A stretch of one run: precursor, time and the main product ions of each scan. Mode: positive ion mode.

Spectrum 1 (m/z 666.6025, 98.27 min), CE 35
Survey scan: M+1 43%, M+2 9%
# S [>25%]
649.6519
# M [5-25%]
311.3626,314.3153,415.3723,417.4275,439.4653,595.5690,607.5583,625.5820,648.7332

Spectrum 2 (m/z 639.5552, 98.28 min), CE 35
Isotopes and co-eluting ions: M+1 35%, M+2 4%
# S [>25%]
387.2130,388.7586,389.3939,390.3110,406.8937,621.6557,622.6349
# M [5-25%]
282.2286,407.9603,611.5640

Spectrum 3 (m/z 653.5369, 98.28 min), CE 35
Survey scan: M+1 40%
# S [>25%]
635.6623
# M [5-25%]
383.3448,387.3672,401.2891,403.3362,443.4121,599.6911,634.9449
# W [<5%]
439.4412,636.5280

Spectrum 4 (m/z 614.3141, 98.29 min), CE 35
# S [>25%]
567.3854,595.4879,596.4109,597.4571
# M [5-25%]
264.8019,283.1997,415.1226,509.2654,568.6152,581.7891

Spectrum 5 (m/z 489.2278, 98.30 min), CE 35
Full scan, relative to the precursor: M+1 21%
# S [>25%]
209.1752,229.1779,247.2171,293.0902,369.0367,383.2224,401.1483,470.5256,471.3682
# M [5-25%]
265.1624

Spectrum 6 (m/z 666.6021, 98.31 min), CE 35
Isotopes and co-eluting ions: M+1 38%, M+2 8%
# S [>25%]
649.6522
# M [5-25%]
389.2122,415.3077,435.0763,621.3878,625.6050,631.9130,640.1887,648.5359,650.5683

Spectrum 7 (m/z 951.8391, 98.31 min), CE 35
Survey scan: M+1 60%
# S [>25%]
697.7032,935.8614
# M [5-25%]
431.2100,696.9145,701.4599,933.6601,935.0829
# W [<5%]
449.2072,683.5604,932.6785

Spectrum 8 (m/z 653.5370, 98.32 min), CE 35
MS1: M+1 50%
# S [>25%]
635.6181
# M [5-25%]
383.4365,387.2363,403.3703,443.5204,599.5562,634.7463
# W [<5%]
371.4064,401.3304,636.6483

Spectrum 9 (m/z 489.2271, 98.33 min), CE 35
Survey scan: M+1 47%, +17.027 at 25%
# S [>25%]
229.1267,247.1252,293.1511,369.1679,383.1900,470.4622,471.3613
# M [5-25%]
209.0504,265.0556,443.2290

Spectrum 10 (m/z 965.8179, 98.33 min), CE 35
# S [>25%]
697.5515,947.8909,948.6528,949.8357
# M [5-25%]
447.1832,683.4586,684.8104,711.6382,739.5309,947.1011

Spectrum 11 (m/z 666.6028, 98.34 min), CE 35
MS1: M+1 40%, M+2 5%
# S [>25%]
648.8075
# M [5-25%]
337.3819,606.6835,620.3869,622.1474,624.5087,630.8245,631.6356,639.4474,647.8849

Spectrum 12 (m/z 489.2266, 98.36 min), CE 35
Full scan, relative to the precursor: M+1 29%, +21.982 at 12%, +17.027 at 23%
# S [>25%]
229.1612,247.0722,293.1653,369.2565,383.2425,470.5052,471.4272
# M [5-25%]
207.2194,209.0604,265.1324

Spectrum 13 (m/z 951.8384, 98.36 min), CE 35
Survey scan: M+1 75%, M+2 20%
# S [>25%]
697.6802,935.8823
# M [5-25%]
431.1628,701.6423,934.9517
# W [<5%]
447.3541,449.0683,698.9368,702.7412,751.5200

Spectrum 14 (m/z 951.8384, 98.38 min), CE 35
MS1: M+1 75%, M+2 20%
# S [>25%]
697.7781,935.8525,936.9172
# M [5-25%]
431.2093,698.8268,701.4432
# W [<5%]
432.1337,433.2120,447.1240,697.1735

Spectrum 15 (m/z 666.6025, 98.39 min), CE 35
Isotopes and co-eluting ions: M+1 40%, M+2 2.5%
# S [>25%]
648.6590
# M [5-25%]
296.2954,336.3607,472.5115,534.4265,622.4593,630.4335,646.0053,647.6710,649.8272

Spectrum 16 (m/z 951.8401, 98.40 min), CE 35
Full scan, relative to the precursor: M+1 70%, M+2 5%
# S [>25%]
697.7156,935.8644
# M [5-25%]
431.1097,683.3457,701.6306,934.7079
# W [<5%]
433.1642,449.2979,932.8028,933.6164

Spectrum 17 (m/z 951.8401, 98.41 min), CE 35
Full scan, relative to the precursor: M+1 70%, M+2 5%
# S [>25%]
697.5992,935.8182,936.9883
# M [5-25%]
431.1502,683.1132,698.7235,701.4952
# W [<5%]
432.1176,449.2426,933.6538

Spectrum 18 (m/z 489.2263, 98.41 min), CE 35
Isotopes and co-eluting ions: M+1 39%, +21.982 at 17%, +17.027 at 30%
# S [>25%]
229.0234,247.2555,293.1183,369.1342,383.2440,384.2367,471.4339,472.3692
# M [5-25%]
207.2342,370.1672

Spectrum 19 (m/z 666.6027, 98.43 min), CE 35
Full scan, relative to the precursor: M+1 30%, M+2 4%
# S [>25%]
648.6224
# M [5-25%]
376.3596,496.2990,553.6824,580.6561,608.4990,620.3624,622.8103,647.6279,649.3981

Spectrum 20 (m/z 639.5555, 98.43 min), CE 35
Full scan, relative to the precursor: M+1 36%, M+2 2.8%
# S [>25%]
387.1735,389.3229,406.8934,621.5924
# M [5-25%]
205.0356,369.3644,371.3015,406.1469,611.6009,620.7808

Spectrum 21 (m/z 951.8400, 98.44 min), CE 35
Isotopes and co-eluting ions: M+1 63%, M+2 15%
# S [>25%]
697.5961,935.8943,937.0017
# M [5-25%]
431.2879,683.3283,698.6161,701.5333
# W [<5%]
432.6555,449.1873,934.5012

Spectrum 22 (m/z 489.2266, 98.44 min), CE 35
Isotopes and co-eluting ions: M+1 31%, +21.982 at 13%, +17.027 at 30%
# S [>25%]
229.0175,247.1961,293.0751,369.3411,383.2113,384.2984,471.4195,472.3984
# M [5-25%]
265.2150,370.2780

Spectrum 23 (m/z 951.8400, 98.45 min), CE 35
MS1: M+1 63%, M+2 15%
# S [>25%]
936.7861,937.8797
# M [5-25%]
432.2370,653.6645,698.6439,699.5463,702.5829,935.4185
# W [<5%]
431.2112,697.5337

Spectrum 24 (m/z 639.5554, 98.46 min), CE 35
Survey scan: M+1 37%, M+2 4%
# S [>25%]
387.1845,389.2932,406.9891,611.4901,621.0533,621.6539
# M [5-25%]
369.3290,371.3329,404.7885,406.3218

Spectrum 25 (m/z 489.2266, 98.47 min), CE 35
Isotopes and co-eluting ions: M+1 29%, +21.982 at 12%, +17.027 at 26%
# S [>25%]
229.0933,293.1630,369.1834,383.2253,384.2538,471.4193,472.4272
# M [5-25%]
247.1058,265.1707,370.3044

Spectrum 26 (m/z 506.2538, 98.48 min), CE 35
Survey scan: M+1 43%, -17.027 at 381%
# S [>25%]
487.4160,488.5168,489.2515
# M [5-25%]
404.3503,447.4262,457.3591,459.3630,460.2642,469.2581,475.3244

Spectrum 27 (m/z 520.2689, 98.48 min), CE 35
# S [>25%]
489.2255
# M [5-25%]
369.1433,383.2249,501.3979
# W [<5%]
209.2191,249.1606,293.1462,296.3257,461.3574,502.4976

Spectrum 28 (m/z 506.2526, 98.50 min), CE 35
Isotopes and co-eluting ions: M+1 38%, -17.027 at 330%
# S [>25%]
447.4435,461.3400,487.4956,488.5219,489.2436
# M [5-25%]
283.1224,459.3506,460.5361,475.2916,496.9040

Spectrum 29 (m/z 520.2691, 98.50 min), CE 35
# S [>25%]
489.1917
# M [5-25%]
293.1405,369.2346,383.0825,501.4478
# W [<5%]
209.1208,249.1097,461.4502,502.4543,503.3458

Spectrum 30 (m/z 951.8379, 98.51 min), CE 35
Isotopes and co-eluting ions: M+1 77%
# S [>25%]
936.8171
# M [5-25%]
431.2891,432.2115,653.7825,697.7545,698.6840,699.7424,702.5620,937.8596
# W [<5%]
906.7610

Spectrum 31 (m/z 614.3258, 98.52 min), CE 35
# S [>25%]
415.3049,595.5114,596.4156,597.4507
# M [5-25%]
221.1386,482.4897,495.4528,567.7963,568.6935,577.3820

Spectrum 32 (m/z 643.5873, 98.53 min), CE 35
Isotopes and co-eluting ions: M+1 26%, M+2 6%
# S [>25%]
391.4093,596.9993,624.6481,625.5425
# M [5-25%]
282.2404,389.4052,392.4731,525.1473,583.7604,626.6071

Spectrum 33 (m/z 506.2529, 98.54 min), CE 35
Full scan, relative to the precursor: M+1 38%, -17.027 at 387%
# S [>25%]
487.4812,488.4898,489.3758
# M [5-25%]
417.4093,443.4557,445.6825,446.4564,447.5456,469.3582,475.3347

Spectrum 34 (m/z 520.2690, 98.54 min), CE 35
# S [>25%]
489.1603
# M [5-25%]
293.2433,369.2415,501.3592,502.4973
# W [<5%]
209.1723,270.2936,383.1219,483.2324,503.4426

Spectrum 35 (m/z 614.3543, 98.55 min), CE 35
# S [>25%]
415.2976,595.4785,596.4103,597.4039
# M [5-25%]
509.5292,553.6089,567.8084,568.5071,570.5650,579.4369

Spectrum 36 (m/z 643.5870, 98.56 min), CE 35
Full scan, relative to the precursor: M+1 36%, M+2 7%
# S [>25%]
596.7732,607.6015,624.6463,625.6599,626.5607
# M [5-25%]
282.2778,389.4037,390.3208,393.3390,597.8488

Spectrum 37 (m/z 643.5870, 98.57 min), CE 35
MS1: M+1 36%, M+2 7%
# S [>25%]
626.6316,627.5027
# M [5-25%]
301.0878,459.3115,523.1360,581.3278,597.9615,608.7983,609.5738,625.8174

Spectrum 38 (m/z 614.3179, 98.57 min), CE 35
# S [>25%]
415.3194,567.5815,595.4612,596.4966,597.4000
# M [5-25%]
315.0451,553.4133,568.4073,577.6835,578.7262

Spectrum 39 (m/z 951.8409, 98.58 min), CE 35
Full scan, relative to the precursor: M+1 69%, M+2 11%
# S [>25%]
936.8350
# M [5-25%]
431.0120,432.1533,653.6698,697.5731,698.6542,699.8113,702.4439,937.9121
# W [<5%]
701.3747

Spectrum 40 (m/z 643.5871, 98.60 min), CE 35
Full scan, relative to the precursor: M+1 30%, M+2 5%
# S [>25%]
596.5986,624.5506,625.6197
# M [5-25%]
389.3769,391.3785,392.3437,597.3699,607.2579,608.6226,626.6712

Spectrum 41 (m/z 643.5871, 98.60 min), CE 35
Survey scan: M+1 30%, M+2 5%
# S [>25%]
627.2379
# M [5-25%]
373.2591,459.3094,489.3793,523.1968,599.6561,607.3937,609.2548,625.7063,626.3725

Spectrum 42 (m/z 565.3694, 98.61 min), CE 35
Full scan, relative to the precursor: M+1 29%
# S [>25%]
253.1089,547.5314
# M [5-25%]
237.1700,254.2281,282.3409,299.3552,327.3481,546.7298,548.5960
# W [<5%]
529.4521

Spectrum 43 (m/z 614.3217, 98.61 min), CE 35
# S [>25%]
595.5037,596.5364,597.4594
# M [5-25%]
287.7059,315.1248,415.3945,567.5544,568.6655,569.6325,573.3149

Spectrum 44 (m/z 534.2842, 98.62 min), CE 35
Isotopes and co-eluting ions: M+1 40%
# S [>25%]
489.2206
# M [5-25%]
369.1799,515.3555,516.4382
# W [<5%]
209.2261,293.1848,383.1909,473.4071,475.5416,524.6555

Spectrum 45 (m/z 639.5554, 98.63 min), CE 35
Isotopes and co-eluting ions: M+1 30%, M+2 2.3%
# S [>25%]
282.2838,387.1888,389.2568,406.8534,621.5347,622.6034
# M [5-25%]
371.3184,390.3466,594.7319,611.6091

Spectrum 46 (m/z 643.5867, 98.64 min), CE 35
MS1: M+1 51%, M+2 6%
# S [>25%]
626.5878,627.5048
# M [5-25%]
221.0493,301.1284,308.6629,371.1282,459.2559,523.2035,608.5950,625.6788

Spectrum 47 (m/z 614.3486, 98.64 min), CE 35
# S [>25%]
595.6314,596.5713,597.4124
# M [5-25%]
415.2617,509.4843,553.4714,554.6894,567.7125,573.0567,579.3206

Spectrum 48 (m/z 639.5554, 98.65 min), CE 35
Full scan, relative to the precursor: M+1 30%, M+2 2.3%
# S [>25%]
282.2690,389.3286,390.3318,407.2228,407.9690,594.7047,595.5897,622.5651,623.5394
# M [5-25%]
391.4546

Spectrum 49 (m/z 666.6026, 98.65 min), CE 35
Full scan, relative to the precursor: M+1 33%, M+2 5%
# S [>25%]
650.0331,650.7647
# M [5-25%]
310.8502,313.0180,389.3520,554.6454,623.6486,625.0419,632.8057,651.5540

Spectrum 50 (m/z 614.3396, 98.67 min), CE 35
# S [>25%]
595.5082,596.7236,597.4385
# M [5-25%]
415.3074,465.1741,509.3900,567.4897,568.5856,577.5994,582.4300

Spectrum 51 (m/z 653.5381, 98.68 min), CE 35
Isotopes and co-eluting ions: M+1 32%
# S [>25%]
635.6307
# M [5-25%]
265.2912,323.2346,383.3228,401.3750,403.2770,443.5178,599.5222,621.4087,634.8529

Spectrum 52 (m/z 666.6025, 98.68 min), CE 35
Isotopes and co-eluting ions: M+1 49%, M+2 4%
# S [>25%]
650.4688
# M [5-25%]
259.2269,423.4391,520.4472,608.6525,623.0521,625.2186,626.2394,644.5539,651.3414

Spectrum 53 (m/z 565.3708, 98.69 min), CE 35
# S [>25%]
253.2109,547.4850
# M [5-25%]
237.1351,254.1942,299.3530,327.3619,505.3342,528.6031,546.6058,548.5862

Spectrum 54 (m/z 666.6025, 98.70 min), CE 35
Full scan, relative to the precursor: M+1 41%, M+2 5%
# S [>25%]
649.7037
# M [5-25%]
457.3699,539.5240,621.4898,623.4396,635.6402,639.7203,644.1465,648.7789,650.7068

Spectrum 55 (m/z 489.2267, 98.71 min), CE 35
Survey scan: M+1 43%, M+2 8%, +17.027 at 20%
# S [>25%]
229.0445,265.0536,293.1089,369.3301,383.2218,470.4568,471.4319
# M [5-25%]
207.0471,247.1571,401.2404

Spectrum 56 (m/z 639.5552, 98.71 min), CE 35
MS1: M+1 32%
# S [>25%]
282.3402,387.2159,389.2485,406.8731,594.6808,621.6451,622.5800
# M [5-25%]
371.3665,390.4353,611.5233

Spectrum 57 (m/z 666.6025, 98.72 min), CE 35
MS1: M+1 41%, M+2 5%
# S [>25%]
311.3641,407.2951,623.3300,639.8674,649.8592,650.6820,651.6673
# M [5-25%]
390.3835,400.4844,625.7678

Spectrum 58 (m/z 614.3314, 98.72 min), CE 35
# S [>25%]
415.2592,567.7217,595.5224,596.4097,597.4604
# M [5-25%]
221.2270,509.3636,568.5784,573.3034,577.5245

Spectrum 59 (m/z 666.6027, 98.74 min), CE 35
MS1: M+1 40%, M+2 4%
# S [>25%]
648.9633,649.6445,650.5424
# M [5-25%]
279.3204,399.4800,415.3260,434.8874,621.4210,625.5351,631.4954

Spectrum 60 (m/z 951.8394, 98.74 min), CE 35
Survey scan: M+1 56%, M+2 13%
# S [>25%]
935.9012
# M [5-25%]
431.2709,683.4038,697.6287,701.4954,935.2704
# W [<5%]
433.1433,447.1055,465.2701,933.8359

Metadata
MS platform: LTQ-FT (Thermo Fisher Scientific)
Sample: a blank or control run
Dataset: LC-MS analysis of parsley
Repository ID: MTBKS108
